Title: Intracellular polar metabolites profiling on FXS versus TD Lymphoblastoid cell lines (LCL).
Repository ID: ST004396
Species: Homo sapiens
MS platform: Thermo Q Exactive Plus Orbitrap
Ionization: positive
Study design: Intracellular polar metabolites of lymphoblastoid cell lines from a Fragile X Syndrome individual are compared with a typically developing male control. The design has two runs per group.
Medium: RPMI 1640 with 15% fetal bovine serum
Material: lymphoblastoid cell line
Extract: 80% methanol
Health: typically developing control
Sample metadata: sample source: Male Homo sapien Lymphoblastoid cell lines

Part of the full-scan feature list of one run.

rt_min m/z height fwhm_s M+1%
14.00 74.099 3.8e4 19 -
14.00 225.185 2.6e4 13 -
14.00 298.237 2.5e4 15 -
14.03 126.128 3.2e4 16 -
14.03 147.055 3.0e4 25 -
14.03 508.003 2.5e4 15 -
14.03 164.115 2.1e4 9 -
14.05 217.950 6.2e4 175 -
14.05 212.128 3.3e4 29 -
14.08 222.149 2.5e4 13 -
14.10 284.961 3.1e4 9 -
14.10 171.138 2.8e4 38 -
14.10 256.264 1.9e4 15 -
14.12 621.569 3.9e4 13 -
14.12 105.034 3.6e4 113 -
14.12 288.253 3.1e4 12 -
14.12 122.060 3.1e4 58 -
14.12 165.102 2.6e4 13 -
14.12 74.072 2.4e4 16 -
14.12 429.279 2.3e4 7 -
14.12 113.060 2.0e4 6 -
14.15 188.092 2.9e4 53 -
14.15 182.190 2.9e4 15 -
14.15 124.053 2.8e4 19 -
14.15 169.097 2.4e4 13 -
14.15 196.133 2.4e4 7 -
14.15 95.050 2.3e4 13 -
14.15 203.184 2.3e4 10 -
14.17 125.038 1.5e5 356 -
14.17 228.196 3.5e4 114 -
14.17 254.175 2.8e4 29 -
14.17 171.102 2.5e4 37 -
14.20 710.363 4.0e4 12 -
14.20 309.227 3.3e4 76 -
14.20 219.983 2.7e4 23 -
14.20 236.149 2.6e4 31 -
14.22 241.184 3.8e4 58 -
14.22 305.136 3.5e4 18 -
14.22 340.268 3.3e4 31 -
14.22 246.170 3.2e4 57 -
14.22 313.176 2.8e4 35 -
14.25 119.090 3.0e4 9 -
14.25 190.123 3.0e4 25 -
14.27 130.154 5.3e4 54 -
14.27 117.066 2.9e4 19 -
14.27 195.974 2.4e4 16 -
14.30 710.220 8.3e4 7 -
14.30 828.255 4.8e4 22 -
14.30 828.422 4.4e4 16 -
14.30 267.173 3.6e4 152 -
14.30 237.169 2.6e4 16 -
14.30 75.094 2.5e4 32 -
14.30 213.148 2.4e4 37 -
14.32 710.077 8.4e4 10 -
14.32 259.963 3.4e4 104 -
14.32 220.178 3.1e4 42 -
14.32 252.144 2.7e4 18 -
14.32 111.081 2.6e4 10 -
14.32 143.107 2.5e4 22 -
14.34 138.128 2.8e4 22 -
14.34 377.229 2.8e4 32 -
14.34 219.989 2.7e4 10 -
14.34 238.180 2.5e4 31 -
14.37 223.955 1.0e5 221 -
14.37 207.138 3.9e4 82 -
14.37 709.648 2.7e4 10 -
14.37 146.092 2.6e4 48 -
14.37 342.300 2.1e4 15 -
14.39 709.791 4.7e4 28 -
14.39 322.965 3.4e4 32 -
14.39 180.904 2.9e4 45 -
14.39 239.932 2.8e4 10 -
14.39 223.118 2.8e4 10 -
14.39 290.269 2.6e4 7 -
14.39 251.164 2.6e4 10 -
14.39 214.144 2.6e4 25 -
14.39 150.113 2.6e4 34 -
14.39 272.222 2.4e4 25 -
14.42 186.222 3.7e4 91 -
14.42 165.102 3.0e4 37 -
14.42 222.149 2.9e4 60 -
14.42 196.133 2.3e4 13 -
14.44 244.902 2.4e4 35 -
14.47 188.092 2.6e4 6 -
14.49 288.253 3.2e4 10 -
14.49 200.237 3.0e4 29 -
14.49 126.103 2.5e4 18 -
14.49 197.154 2.5e4 16 -
14.51 340.268 3.1e4 58 -
14.51 203.176 2.5e4 18 -
14.51 273.189 2.1e4 16 -
14.54 130.154 5.8e4 47 -
14.54 302.196 2.9e4 45 -
14.54 220.206 2.0e4 16 -
14.56 141.051 2.1e5 356 14
14.56 171.102 3.1e4 32 -
14.56 187.144 2.9e4 23 -
14.56 259.190 2.8e4 51 -
14.56 124.053 2.5e4 15 -
14.56 246.170 2.4e4 37 -
14.59 212.105 4.6e4 34 -
14.59 124.044 3.6e4 12 -
14.59 122.097 3.4e4 19 -
14.59 204.087 2.7e4 15 -
14.59 271.227 2.7e4 12 -
14.61 221.023 3.1e4 113 -
14.61 258.206 2.9e4 39 -
14.61 169.097 2.7e4 7 -
14.61 202.922 2.5e4 18 -
14.64 192.062 4.0e4 66 -
14.64 429.279 2.9e4 32 -
14.64 103.076 2.6e4 10 -
14.64 252.144 2.5e4 7 -
14.64 178.086 2.4e4 13 -
14.64 138.128 2.2e4 13 -
14.66 223.180 3.4e4 92 -
14.66 219.989 2.8e4 13 -
14.66 74.103 2.3e4 18 -
14.66 136.950 2.1e4 10 -
14.68 124.044 4.4e4 25 -
14.68 140.118 2.4e4 13 -
14.71 74.099 3.8e4 16 -
14.71 225.149 3.6e4 105 -
14.71 88.048 3.4e4 22 -
14.71 157.029 3.2e4 72 -
14.71 182.154 2.6e4 51 -
14.71 300.202 2.3e4 15 -
14.71 87.056 2.3e4 12 -
14.73 199.133 2.9e4 20 -
14.73 171.157 2.7e4 34 -
14.76 135.081 3.3e4 57 -
14.76 207.138 3.2e4 20 -
14.76 199.015 2.7e4 12 -
14.78 710.077 5.0e4 16 -
14.81 167.013 5.2e4 139 -
14.81 228.123 3.1e4 22 -
14.81 298.238 2.7e4 42 -
14.83 110.097 3.1e4 95 -
14.83 165.091 2.8e4 22 -
14.83 272.222 2.8e4 19 -
14.83 103.095 2.6e4 10 -
14.83 151.075 2.5e4 12 -
14.83 133.076 2.3e4 28 -
14.83 183.113 2.2e4 16 -
14.86 166.065 1.4e5 365 -
14.86 251.164 3.8e4 58 -
14.86 246.243 3.4e4 25 -
14.86 183.078 3.1e4 13 -
14.88 224.128 3.8e4 76 -
14.88 389.345 3.2e4 56 -
14.88 152.100 3.2e4 57 -
14.88 313.176 2.7e4 12 -
14.88 271.227 2.2e4 9 -
14.90 163.033 4.5e4 200 -
14.90 236.164 3.1e4 94 -
14.90 710.363 3.0e4 15 -
14.90 312.238 2.9e4 29 -
14.90 150.113 2.2e4 19 -
14.90 204.227 2.1e4 13 -
14.90 256.263 2.1e4 20 -
14.93 709.791 5.9e4 89 -
14.93 286.201 2.1e4 18 -
14.95 226.936 2.9e4 16 -
14.95 75.094 2.6e4 22 -
14.98 130.155 6.2e4 38 -
14.98 225.149 2.8e4 7 -
14.98 202.167 2.7e4 35 -
14.98 251.200 1.8e4 12 -
15.00 171.139 3.2e4 132 -
15.00 218.139 2.7e4 9 -
15.03 212.128 3.5e4 67 -
15.03 102.055 2.8e4 57 -
15.03 199.170 2.6e4 10 -
15.05 200.201 3.8e4 47 -
15.05 211.133 3.7e4 203 -
15.05 87.056 2.7e4 39 -
15.07 377.229 3.0e4 25 -
15.07 119.090 2.7e4 44 -
15.07 134.097 2.0e4 13 -
15.10 241.184 4.4e4 45 -
15.10 212.105 3.8e4 16 -
15.10 383.217 3.4e4 80 -
15.10 246.243 2.9e4 9 -
15.10 195.974 2.8e4 6 -
15.10 122.060 2.8e4 12 -
15.10 233.079 2.7e4 15 -
15.10 206.118 2.6e4 31 -
15.10 290.269 2.5e4 42 -
15.10 157.989 2.4e4 20 -
15.10 202.922 2.3e4 9 -
15.10 244.902 2.2e4 13 -
15.12 181.031 4.8e4 188 -
15.12 827.920 3.4e4 20 -
15.12 300.202 2.3e4 9 -
15.12 223.118 2.3e4 10 -
15.15 219.983 3.0e4 44 -
15.15 190.126 2.9e4 19 -
15.15 154.134 2.4e4 19 -
15.17 73.077 3.6e4 64 -
15.17 216.159 2.4e4 12 -
15.20 212.087 3.0e4 20 -
15.20 183.149 2.6e4 12 -
15.20 127.076 2.6e4 23 -
15.20 145.101 2.6e4 13 -
15.20 143.154 2.5e4 22 -
15.20 199.108 1.9e4 10 -
15.22 130.154 6.1e4 31 -
15.22 280.162 4.4e4 276 -
15.22 389.346 3.2e4 13 -
15.22 164.115 3.0e4 47 -
15.22 186.185 2.6e4 15 -
15.22 239.932 2.4e4 12 -
15.22 182.190 2.2e4 22 -
15.22 183.138 2.1e4 13 -
15.25 111.081 3.2e4 99 -
15.27 197.017 2.3e4 16 -
15.29 828.088 4.4e4 47 -
15.32 322.274 3.2e4 95 -
15.32 87.100 3.1e4 50 -
15.32 187.144 3.1e4 19 -
15.32 167.082 3.0e4 19 -
15.32 170.154 2.4e4 13 -
15.34 123.117 3.8e4 129 -
15.34 220.178 3.7e4 23 -
15.34 126.078 3.5e4 38 -
15.34 200.201 3.5e4 66 -
15.34 241.179 2.9e4 13 -
15.37 127.112 4.1e4 29 -
15.37 259.190 2.8e4 35 -
15.37 288.253 2.7e4 9 -
15.37 192.102 2.6e4 69 -
15.39 212.105 3.8e4 19 -
15.39 186.222 3.2e4 50 -
15.39 214.144 2.3e4 15 -
15.42 185.129 2.6e4 34 -
15.44 710.363 3.6e4 13 -
15.44 223.169 3.5e4 56 -
15.44 152.100 3.2e4 44 -
15.44 204.087 2.6e4 10 -
15.44 300.983 2.6e4 23 -
15.46 204.123 3.1e4 64 -
15.46 209.138 2.9e4 35 -
15.46 166.098 2.1e4 9 -
15.49 220.925 3.2e4 39 -
15.49 236.149 2.9e4 51 -
15.49 214.180 2.4e4 16 -
15.49 398.265 2.3e4 18 -
15.51 168.066 2.4e4 16 -
15.51 181.097 2.1e4 13 -
15.54 710.077 5.7e4 77 -
15.54 142.052 3.2e4 23 -
15.54 151.075 2.6e4 19 -
15.56 218.139 2.8e4 26 -
15.56 145.101 2.2e4 20 -
15.59 212.104 3.7e4 25 -
15.59 119.090 3.4e4 45 -
15.59 313.176 3.3e4 38 -
15.59 122.060 2.7e4 25 -
15.59 135.081 2.7e4 41 -
15.59 152.057 2.2e4 10 -
15.61 428.275 1.0e5 403 -
15.61 156.042 7.9e4 7 -
15.61 197.009 4.8e4 205 -
15.61 221.186 4.7e4 63 -
15.61 358.233 3.2e4 178 -
15.61 295.227 2.7e4 16 -
15.61 260.997 2.5e4 22 -
15.61 103.095 2.4e4 15 -
15.63 130.154 6.6e4 41 -
15.63 197.154 3.1e4 28 -
15.63 124.053 3.0e4 39 -
15.63 178.086 3.0e4 15 -
15.63 219.989 2.9e4 48 -
15.63 195.974 2.6e4 39 -
15.66 173.129 3.8e4 219 -
15.66 157.029 2.8e4 19 -
15.66 254.175 2.7e4 22 -
15.66 96.064 2.6e4 13 -
15.66 204.087 2.4e4 13 -
15.66 215.223 2.2e4 9 -
15.68 168.069 1.7e5 16 -
15.68 241.184 4.5e4 22 -
15.68 202.167 3.1e4 37 -
15.68 222.149 3.1e4 28 -
15.68 237.170 3.1e4 45 -
15.68 169.097 3.0e4 57 -
15.68 271.227 2.8e4 50 -
15.68 258.206 2.7e4 44 -
15.68 244.902 2.7e4 15 -
15.68 117.091 2.0e4 15 -
15.71 273.189 2.7e4 7 -
15.71 107.071 2.6e4 12 -
15.71 175.090 2.5e4 31 -
15.71 182.154 2.3e4 20 -
15.73 256.190 2.7e4 26 -
15.76 221.023 3.2e4 19 -
15.76 223.173 2.3e4 32 -
15.81 284.197 2.4e5 403 -
15.81 710.220 6.2e4 61 -
15.81 212.105 3.8e4 23 -
15.81 187.097 3.0e4 63 -
15.81 140.143 2.6e4 15 -
15.81 290.269 2.4e4 12 -
15.83 147.055 2.7e4 32 -
15.83 256.154 2.6e4 20 -
15.83 123.092 2.5e4 12 -
15.83 165.102 2.3e4 19 -
15.85 230.139 3.0e4 26 -
15.85 216.159 2.8e4 41 -
15.88 87.056 3.1e4 10 -
15.90 124.044 4.2e4 80 -
15.90 192.062 2.9e4 39 -
15.90 170.154 2.2e4 20 -
15.93 130.154 7.0e4 23 -
15.93 241.184 2.4e4 10 -
15.95 197.117 2.4e4 12 -
15.95 238.180 2.3e4 16 -
15.98 95.050 2.9e4 28 -
15.98 127.112 2.7e4 20 -
15.98 232.154 2.5e4 13 -
16.00 157.989 2.9e4 25 -
16.00 246.243 2.8e4 12 -
16.00 185.129 2.6e4 13 -
16.02 82.014 4.3e4 342 -
16.02 212.105 3.8e4 7 -
16.02 140.071 3.2e4 13 -
16.02 157.029 3.0e4 20 -
16.02 340.267 2.9e4 50 -
16.05 117.066 3.5e4 107 -
16.05 246.170 3.4e4 58 -
16.05 199.170 2.9e4 20 -
16.05 140.118 2.8e4 56 -
16.07 186.222 3.4e4 20 -
16.07 126.078 3.2e4 34 -
16.07 219.983 3.1e4 54 -
16.07 241.179 2.8e4 23 -
16.07 215.223 2.7e4 9 -
16.07 198.007 2.7e4 16 -
16.07 288.253 2.7e4 39 -
16.07 197.017 2.6e4 7 -
16.07 220.170 2.6e4 12 -
16.07 130.166 2.6e4 48 -
16.07 204.087 2.5e4 18 -
16.07 214.180 2.3e4 23 -
16.10 828.088 4.3e4 20 -
16.10 143.107 3.0e4 34 -
16.10 316.284 2.8e4 25 -
16.10 147.076 2.4e4 9 -
16.12 200.237 3.2e4 41 -
16.12 107.071 2.5e4 20 -
16.15 88.048 3.1e4 86 -
16.15 131.082 2.8e4 26 -
16.15 228.123 2.8e4 13 -
16.15 209.117 2.3e4 15 -
16.15 142.052 2.3e4 16 -
16.17 267.173 3.5e4 25 -
16.17 237.169 3.1e4 15 -
16.17 286.212 2.4e4 12 -
16.17 383.217 2.4e4 9 -
16.19 190.159 2.2e4 34 -
16.22 136.950 4.1e4 58 -
16.22 198.962 2.4e4 12 -
16.24 120.973 1.0e5 95 -
16.24 214.144 2.9e4 7 -
16.27 228.196 2.7e4 13 -
16.27 377.229 2.5e4 16 -
16.27 140.118 2.2e4 7 -
16.27 183.149 2.1e4 12 -
16.29 222.920 5.6e4 209 -
16.29 244.902 4.2e4 23 -
16.29 165.091 3.1e4 88 -
16.29 188.092 3.0e4 13 -
16.29 236.164 2.4e4 9 -
16.32 186.944 1.5e5 19 -
16.32 184.889 3.4e4 16 -
16.32 131.165 2.7e4 29 -
16.34 164.930 2.0e5 29 -
16.34 202.922 7.4e4 16 -
16.34 126.128 2.3e4 28 -
16.37 226.936 1.2e5 13 -
16.37 226.904 1.2e5 9 -
16.37 204.923 4.3e4 9 -
